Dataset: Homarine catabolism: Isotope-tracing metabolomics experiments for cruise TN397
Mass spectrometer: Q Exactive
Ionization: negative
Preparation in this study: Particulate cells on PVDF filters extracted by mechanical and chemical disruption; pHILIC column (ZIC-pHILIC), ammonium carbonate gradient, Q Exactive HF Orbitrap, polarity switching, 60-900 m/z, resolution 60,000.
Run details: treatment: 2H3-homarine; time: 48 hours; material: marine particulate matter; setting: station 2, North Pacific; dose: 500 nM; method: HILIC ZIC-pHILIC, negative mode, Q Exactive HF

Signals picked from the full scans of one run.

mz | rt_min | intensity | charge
225.0892 | 17.40 | 5.7e4 | -
263.9122 | 17.40 | 5.0e4 | -
162.0777 | 17.40 | 4.9e4 | -
115.0390 | 17.41 | 1.4e5 | -
61.0029 | 17.41 | 1.0e5 | -
97.9720 | 17.43 | 5.3e4 | -
134.8937 | 17.44 | 2.1e5 | -
61.0174 | 17.46 | 3.9e5 | -
92.9588 | 17.46 | 9.5e4 | -
124.0506 | 17.47 | 3.4e5 | -
117.9276 | 17.47 | 1.8e5 | -
76.9868 | 17.49 | 1.6e5 | -
61.0269 | 17.49 | 9.3e4 | -
193.0726 | 17.49 | 4.4e4 | -
99.9246 | 17.50 | 6.5e4 | -
118.9258 | 17.50 | 4.8e4 | -
194.9054 | 17.52 | 2.0e5 | -
80.9640 | 17.57 | 6.1e5 | -
61.0360 | 17.57 | 9.8e4 | -
208.9495 | 17.64 | 5.9e4 | -
114.9319 | 17.67 | 1.2e5 | -
61.9981 | 17.67 | 9.1e4 | -
207.9530 | 17.67 | 6.1e4 | -
108.9364 | 17.67 | 4.7e4 | -
96.9590 | 17.69 | 5.9e5 | -
88.0029 | 17.69 | 1.5e5 | -
61.0269 | 17.74 | 6.0e4 | -
76.9902 | 17.75 | 3.7e5 | -
80.0107 | 17.77 | 4.6e4 | -
88.0392 | 17.80 | 4.5e4 | -
82.9598 | 17.83 | 5.6e4 | -
122.0349 | 17.84 | 4.2e5 | -
61.0027 | 17.86 | 1.3e5 | -
68.0242 | 17.86 | 5.7e4 | -
122.0349 | 17.88 | 2.7e5 | -
61.0269 | 17.88 | 9.3e4 | -
111.0553 | 17.91 | 2.2e5 | -
146.0544 | 17.92 | 6.8e4 | -
115.0291 | 17.92 | 5.9e4 | -
188.0573 | 17.92 | 5.5e4 | -
135.0190 | 17.92 | 5.0e4 | -
158.0715 | 17.92 | 4.9e4 | -
149.0541 | 17.92 | 4.5e4 | -
61.0174 | 17.94 | 4.8e5 | -
131.0354 | 17.94 | 3.8e5 | 1
140.0456 | 17.94 | 1.0e5 | -
61.0270 | 17.94 | 9.4e4 | -
94.0399 | 17.94 | 5.3e4 | -
204.0886 | 17.94 | 4.7e4 | -
82.0287 | 17.95 | 4.3e5 | -
138.0663 | 17.95 | 1.5e5 | -
61.0361 | 17.95 | 8.5e4 | -
117.0198 | 17.95 | 7.0e4 | -
115.0502 | 17.95 | 5.8e4 | -
82.0399 | 17.97 | 4.6e5 | -
90.0086 | 17.97 | 3.1e5 | -
185.0827 | 17.97 | 5.3e4 | -
180.0773 | 17.98 | 4.4e4 | -
115.0754 | 18.05 | 4.5e5 | -
142.0401 | 18.06 | 6.4e4 | -
228.0888 | 18.06 | 5.6e4 | -
123.0302 | 18.06 | 5.6e4 | -
147.0304 | 18.06 | 5.2e4 | -
61.9981 | 18.09 | 1.0e5 | -
151.0617 | 18.09 | 5.7e4 | -
122.0349 | 18.11 | 3.9e5 | -
165.0405 | 18.11 | 5.3e4 | -
200.0573 | 18.11 | 4.6e4 | -
183.0670 | 18.12 | 5.3e4 | -
193.0726 | 18.15 | 5.3e4 | -
109.9409 | 18.17 | 4.8e4 | -
200.0938 | 18.20 | 4.5e4 | -
61.0174 | 18.29 | 4.7e5 | -
151.0505 | 18.29 | 6.6e4 | -
200.0938 | 18.29 | 4.7e4 | -
172.9762 | 18.31 | 7.9e4 | -
256.9467 | 18.31 | 5.7e4 | -
122.0349 | 18.36 | 4.1e5 | -
222.9296 | 18.36 | 5.4e4 | -
93.0195 | 18.36 | 5.0e4 | -
133.9842 | 18.39 | 1.7e5 | -
61.0039 | 18.39 | 8.0e4 | -
122.0349 | 18.40 | 3.3e5 | -
154.0614 | 18.42 | 5.8e4 | -
107.0370 | 18.43 | 5.8e4 | -
200.0575 | 18.45 | 5.6e4 | -
96.0192 | 18.46 | 4.7e4 | -
61.0100 | 18.48 | 6.5e4 | -
204.0887 | 18.49 | 5.5e4 | -
158.0353 | 18.49 | 4.8e4 | -
94.0287 | 18.51 | 1.3e5 | -
225.0892 | 18.51 | 5.1e4 | -
68.0242 | 18.54 | 6.0e4 | -
131.0434 | 18.54 | 5.1e4 | -
82.0399 | 18.59 | 4.7e5 | -
61.0270 | 18.59 | 1.0e5 | -
117.0198 | 18.59 | 9.1e4 | -
123.0302 | 18.59 | 5.9e4 | -
97.0032 | 18.59 | 5.5e4 | -
61.9981 | 18.60 | 1.0e5 | -
119.0352 | 18.60 | 6.4e4 | -
99.0077 | 18.60 | 5.1e4 | -
256.9466 | 18.60 | 5.0e4 | -
164.9387 | 18.60 | 4.5e4 | -
222.9297 | 18.62 | 4.4e4 | -
157.0112 | 18.63 | 6.0e4 | -
76.9868 | 18.65 | 3.9e5 | -
61.0358 | 18.70 | 9.7e4 | -
162.0777 | 18.71 | 6.9e4 | -
61.0175 | 18.73 | 3.5e5 | -
132.0194 | 18.73 | 5.3e4 | -
147.0303 | 18.76 | 8.4e4 | -
174.0666 | 18.76 | 7.9e4 | -
174.0778 | 18.76 | 7.7e4 | -
117.0447 | 18.76 | 6.0e4 | -
122.0238 | 18.79 | 4.8e4 | -
237.1244 | 18.79 | 4.4e4 | -
260.8612 | 18.82 | 7.1e4 | -
278.8718 | 18.84 | 6.5e4 | -
94.0399 | 18.84 | 6.5e4 | -
137.0540 | 18.84 | 4.9e4 | -
78.9579 | 18.85 | 1.6e5 | -
167.9268 | 18.85 | 4.5e4 | -
158.9246 | 18.87 | 4.7e5 | -
138.9312 | 18.87 | 2.0e5 | -
158.0464 | 18.87 | 7.1e4 | -
122.0713 | 18.87 | 6.0e4 | -
145.0974 | 18.87 | 5.5e4 | -
169.0512 | 18.87 | 4.8e4 | -
158.0717 | 18.87 | 4.6e4 | -
229.0843 | 18.87 | 4.5e4 | -
318.8517 | 18.88 | 4.9e4 | -
61.0174 | 18.91 | 4.7e5 | -
80.9157 | 18.91 | 2.5e5 | -
98.9548 | 18.91 | 2.2e5 | -
78.9177 | 18.91 | 2.0e5 | -
134.8938 | 18.91 | 1.5e5 | -
112.9982 | 18.93 | 1.5e5 | -
214.0802 | 18.94 | 9.2e4 | -
93.0195 | 18.94 | 7.9e4 | -
61.0007 | 18.96 | 5.2e5 | -
128.0091 | 18.97 | 7.2e4 | -
87.0440 | 18.99 | 4.7e5 | -
61.0095 | 18.99 | 5.7e4 | -
213.0883 | 18.99 | 4.5e4 | -
82.9598 | 19.01 | 5.9e4 | -
126.0187 | 19.01 | 5.1e4 | -
143.1068 | 19.02 | 1.8e5 | -
83.9930 | 19.02 | 5.3e4 | -
92.0494 | 19.04 | 1.4e5 | -
210.0592 | 19.04 | 1.2e5 | -
114.0549 | 19.05 | 4.9e4 | -
149.0541 | 19.07 | 7.0e4 | -
61.0094 | 19.07 | 5.6e4 | -
204.0886 | 19.08 | 6.4e4 | -
137.0540 | 19.08 | 5.6e4 | -
119.0240 | 19.11 | 2.0e5 | -
148.0620 | 19.13 | 5.7e4 | -
149.0347 | 19.13 | 4.9e4 | -
122.0349 | 19.14 | 6.2e5 | -
86.0236 | 19.14 | 4.4e5 | -
95.0239 | 19.14 | 4.3e5 | -
118.0400 | 19.14 | 4.1e5 | -
171.0669 | 19.14 | 3.1e5 | -
144.0558 | 19.14 | 1.6e5 | -
172.0621 | 19.14 | 1.5e5 | -
61.0028 | 19.14 | 1.2e5 | -
161.0825 | 19.14 | 8.5e4 | -
225.0891 | 19.14 | 5.2e4 | -
147.0555 | 19.14 | 5.2e4 | -
180.0773 | 19.14 | 5.1e4 | -
82.0399 | 19.16 | 4.9e5 | -
202.0731 | 19.16 | 1.5e5 | -
61.0360 | 19.16 | 9.3e4 | -
184.0623 | 19.16 | 9.2e4 | -
89.0133 | 19.19 | 1.6e5 | -
146.0715 | 19.19 | 1.5e5 | -
140.0456 | 19.19 | 1.2e5 | -
158.0352 | 19.19 | 8.1e4 | -
85.0032 | 19.19 | 5.1e4 | -
93.0276 | 19.19 | 4.7e4 | -
176.0823 | 19.19 | 4.6e4 | -
133.9842 | 19.21 | 1.6e5 | -
194.9055 | 19.21 | 5.6e4 | -
176.0573 | 19.24 | 5.5e4 | -
122.0349 | 19.25 | 5.9e5 | -
135.0191 | 19.25 | 7.1e4 | -
176.0459 | 19.28 | 5.7e4 | -
120.0556 | 19.30 | 5.7e5 | -
113.0345 | 19.30 | 1.7e5 | -
191.0933 | 19.30 | 7.3e4 | -
228.0889 | 19.30 | 6.8e4 | -
200.0937 | 19.30 | 6.4e4 | -
158.0716 | 19.30 | 5.9e4 | -
123.0302 | 19.30 | 5.7e4 | -
119.0353 | 19.30 | 5.6e4 | -
147.0555 | 19.30 | 5.3e4 | -
61.0270 | 19.31 | 1.0e5 | -
199.0620 | 19.31 | 5.3e4 | -
113.0234 | 19.31 | 4.4e4 | -
160.0621 | 19.33 | 9.8e4 | -
214.0804 | 19.33 | 8.4e4 | -
143.0354 | 19.33 | 6.1e4 | -
141.0660 | 19.33 | 6.0e4 | -
99.0440 | 19.33 | 5.3e4 | -
115.0291 | 19.35 | 7.9e4 | -
185.0827 | 19.35 | 7.9e4 | -
210.0782 | 19.35 | 6.3e4 | -
200.0574 | 19.35 | 6.1e4 | -
108.0444 | 19.35 | 5.3e4 | -
121.0397 | 19.36 | 2.8e5 | -
93.0447 | 19.36 | 6.0e4 | -
68.0242 | 19.36 | 4.7e4 | -
153.0297 | 19.36 | 4.6e4 | -
97.9720 | 19.38 | 4.9e4 | -
85.0396 | 19.39 | 6.6e4 | -
196.0624 | 19.41 | 6.6e4 | -
149.0347 | 19.41 | 4.7e4 | -
122.0349 | 19.44 | 6.3e5 | -
132.9833 | 19.44 | 6.0e5 | -
125.0346 | 19.44 | 2.5e5 | -
117.0447 | 19.44 | 6.7e4 | -
155.0454 | 19.44 | 5.0e4 | -
143.0705 | 19.44 | 4.4e4 | -
83.0320 | 19.44 | 4.4e4 | -
92.0494 | 19.45 | 1.3e5 | -
84.0443 | 19.45 | 5.3e4 | -
99.0552 | 19.45 | 4.7e4 | -
94.9631 | 19.47 | 7.1e4 | -
165.0407 | 19.47 | 5.5e4 | -
61.0030 | 19.48 | 8.7e4 | -
108.0444 | 19.48 | 4.4e4 | -
117.0181 | 19.50 | 7.6e4 | -
134.9809 | 19.52 | 1.7e5 | -
152.0344 | 19.52 | 4.6e4 | -
92.0130 | 19.53 | 4.8e4 | -
82.0399 | 19.56 | 5.4e5 | -
99.0189 | 19.58 | 3.4e5 | -
158.9246 | 19.58 | 4.5e4 | -
155.0355 | 19.59 | 6.2e4 | -
207.9529 | 19.59 | 5.1e4 | -
112.9845 | 19.61 | 4.4e4 | -
118.9411 | 19.62 | 4.6e4 | -
107.0369 | 19.64 | 5.7e4 | -
185.0462 | 19.64 | 4.5e4 | -
136.9391 | 19.65 | 6.9e4 | -
134.8937 | 19.65 | 6.5e4 | -
173.1037 | 19.67 | 3.4e5 | -
180.0773 | 19.70 | 4.6e4 | -
149.0541 | 19.72 | 5.1e4 | -
131.0816 | 19.73 | 8.3e4 | -
61.0085 | 19.73 | 5.4e4 | -
115.0754 | 19.75 | 4.8e5 | 1
157.0113 | 19.76 | 5.7e4 | -
61.0175 | 19.78 | 4.6e5 | -
176.0824 | 19.78 | 6.1e4 | -
214.0797 | 19.79 | 7.6e4 | -
98.0236 | 19.81 | 3.6e5 | -
204.0886 | 19.81 | 7.4e4 | -
200.0574 | 19.81 | 5.4e4 | -
137.0540 | 19.81 | 5.4e4 | -
143.0705 | 19.81 | 4.6e4 | -
105.0447 | 19.82 | 5.4e5 | -
115.0138 | 19.82 | 7.3e4 | -
115.0502 | 19.82 | 6.7e4 | -
68.0242 | 19.84 | 4.7e4 | -
146.0463 | 19.84 | 4.7e4 | -
143.1068 | 19.86 | 2.0e5 | -
162.0302 | 19.86 | 5.2e4 | -
76.9868 | 19.87 | 3.8e5 | -
143.0354 | 19.87 | 6.9e4 | -
122.0237 | 19.87 | 5.5e4 | -
200.0938 | 19.95 | 4.5e4 | -
61.0095 | 19.96 | 8.1e4 | -
157.0113 | 19.96 | 5.2e4 | -
177.0411 | 19.96 | 4.5e4 | -
61.0270 | 19.98 | 9.2e4 | -
225.0892 | 19.98 | 5.9e4 | -
61.0367 | 20.00 | 7.2e4 | -
85.0031 | 20.00 | 5.6e4 | -
114.0550 | 20.00 | 5.0e4 | -
155.0455 | 20.00 | 4.4e4 | -
61.0269 | 20.03 | 8.1e4 | -
99.0552 | 20.03 | 5.1e4 | -
136.9392 | 20.06 | 7.7e4 | -
61.0166 | 20.07 | 6.0e5 | -
61.0040 | 20.07 | 8.6e4 | -
256.9467 | 20.12 | 5.1e4 | -
207.9530 | 20.15 | 4.9e4 | -
214.0803 | 20.17 | 8.3e4 | -
93.0194 | 20.17 | 5.6e4 | -
119.0240 | 20.20 | 1.7e5 | -
92.0494 | 20.20 | 1.5e5 | -
61.0358 | 20.20 | 1.1e5 | -
68.0242 | 20.20 | 8.2e4 | -
61.0096 | 20.20 | 5.3e4 | -
96.0444 | 20.20 | 5.1e4 | -
135.0191 | 20.21 | 5.0e4 | -
164.9387 | 20.21 | 4.6e4 | -
148.0619 | 20.21 | 4.4e4 | -
115.0390 | 20.23 | 1.7e5 | -
94.9919 | 20.23 | 9.8e4 | -
61.0081 | 20.23 | 5.6e4 | -
93.0195 | 20.24 | 7.9e4 | -
61.9981 | 20.27 | 9.5e4 | -
196.0623 | 20.27 | 4.6e4 | -
172.0509 | 20.27 | 4.4e4 | -
61.0007 | 20.30 | 5.0e5 | -
114.0186 | 20.30 | 1.7e5 | -
118.0037 | 20.30 | 4.5e4 | -
147.0556 | 20.32 | 5.1e4 | -
155.0356 | 20.32 | 4.4e4 | -
102.0186 | 20.32 | 4.4e4 | -
61.0270 | 20.34 | 9.2e4 | -
129.0911 | 20.35 | 1.4e5 | -
115.0058 | 20.37 | 4.6e4 | -
141.0296 | 20.41 | 5.6e4 | -
228.0698 | 20.41 | 5.5e4 | -
222.9297 | 20.43 | 6.6e4 | -
61.0175 | 20.46 | 3.7e5 | -
96.0556 | 20.47 | 1.7e5 | -
110.0430 | 20.47 | 1.5e5 | -
200.0937 | 20.47 | 5.9e4 | -
164.9387 | 20.47 | 4.8e4 | -
213.0875 | 20.47 | 4.6e4 | -
241.0843 | 20.49 | 4.6e4 | -
61.0087 | 20.51 | 8.4e4 | -
123.0383 | 20.51 | 4.5e4 | -
133.0591 | 20.52 | 1.2e5 | -
107.0369 | 20.52 | 8.1e4 | -
182.0564 | 20.52 | 6.1e4 | -
180.0773 | 20.52 | 6.0e4 | -
155.0455 | 20.52 | 5.5e4 | -
199.0733 | 20.52 | 4.8e4 | -
123.0666 | 20.52 | 4.7e4 | -
61.0098 | 20.54 | 6.8e4 | -
148.0620 | 20.54 | 4.9e4 | -
109.9409 | 20.55 | 8.1e4 | -
86.0236 | 20.57 | 4.7e5 | -
88.0393 | 20.57 | 6.1e4 | -
131.0354 | 20.58 | 6.1e5 | -
82.0399 | 20.58 | 5.6e5 | -
95.0239 | 20.58 | 5.3e5 | -
93.0083 | 20.58 | 5.1e5 | -
130.0401 | 20.58 | 5.0e5 | -
121.0509 | 20.58 | 4.4e5 | -
133.0510 | 20.58 | 4.0e5 | -
157.0512 | 20.58 | 3.8e5 | -
160.0508 | 20.58 | 2.4e5 | -
186.0780 | 20.58 | 1.8e5 | -
146.0715 | 20.58 | 1.5e5 | -
172.0622 | 20.58 | 1.5e5 | -
198.0781 | 20.58 | 1.3e5 | -
117.0197 | 20.58 | 1.2e5 | -
183.0670 | 20.58 | 8.4e4 | -
149.0348 | 20.58 | 8.2e4 | -
135.0666 | 20.58 | 8.2e4 | -
143.0354 | 20.58 | 8.1e4 | -
94.0399 | 20.58 | 8.0e4 | -
158.0352 | 20.58 | 7.7e4 | -
210.0782 | 20.58 | 7.4e4 | -
191.0934 | 20.58 | 6.7e4 | -
176.0652 | 20.58 | 5.6e4 | -
165.0408 | 20.58 | 5.5e4 | -
153.0298 | 20.58 | 5.0e4 | -
211.0735 | 20.58 | 4.8e4 | -
217.0728 | 20.58 | 4.5e4 | -
132.9833 | 20.60 | 6.0e5 | -
81.0446 | 20.60 | 5.8e5 | -
203.0934 | 20.60 | 6.4e4 | -
213.0891 | 20.60 | 6.0e4 | -
84.0443 | 20.60 | 6.0e4 | -
156.0406 | 20.60 | 5.9e4 | -
225.0892 | 20.61 | 5.8e4 | -
102.0185 | 20.61 | 5.3e4 | -
117.0196 | 20.63 | 1.0e5 | -
155.0355 | 20.63 | 6.2e4 | -
172.0510 | 20.63 | 5.5e4 | -
127.0139 | 20.63 | 5.4e4 | -
216.0888 | 20.64 | 1.0e5 | -
164.9386 | 20.64 | 4.8e4 | -
144.0194 | 20.64 | 4.7e4 | -
167.0567 | 20.64 | 4.6e4 | -
185.0462 | 20.66 | 5.9e4 | -
199.0620 | 20.66 | 5.5e4 | -
147.0555 | 20.66 | 5.0e4 | -
66.0166 | 20.69 | 4.5e4 | -
88.0393 | 20.75 | 4.7e4 | -
61.9981 | 20.77 | 9.2e4 | -
213.0889 | 20.78 | 5.3e4 | -
122.0349 | 20.82 | 6.0e5 | -
76.9868 | 20.82 | 4.0e5 | -
89.9797 | 20.82 | 4.5e4 | -
80.0242 | 20.86 | 5.1e4 | -
211.9119 | 20.86 | 4.7e4 | -
283.2645 | 20.88 | 6.4e4 | -
168.0408 | 20.88 | 6.1e4 | -
164.0571 | 20.88 | 5.2e4 | -
232.0838 | 20.91 | 5.5e4 | -
190.0616 | 20.91 | 4.9e4 | -
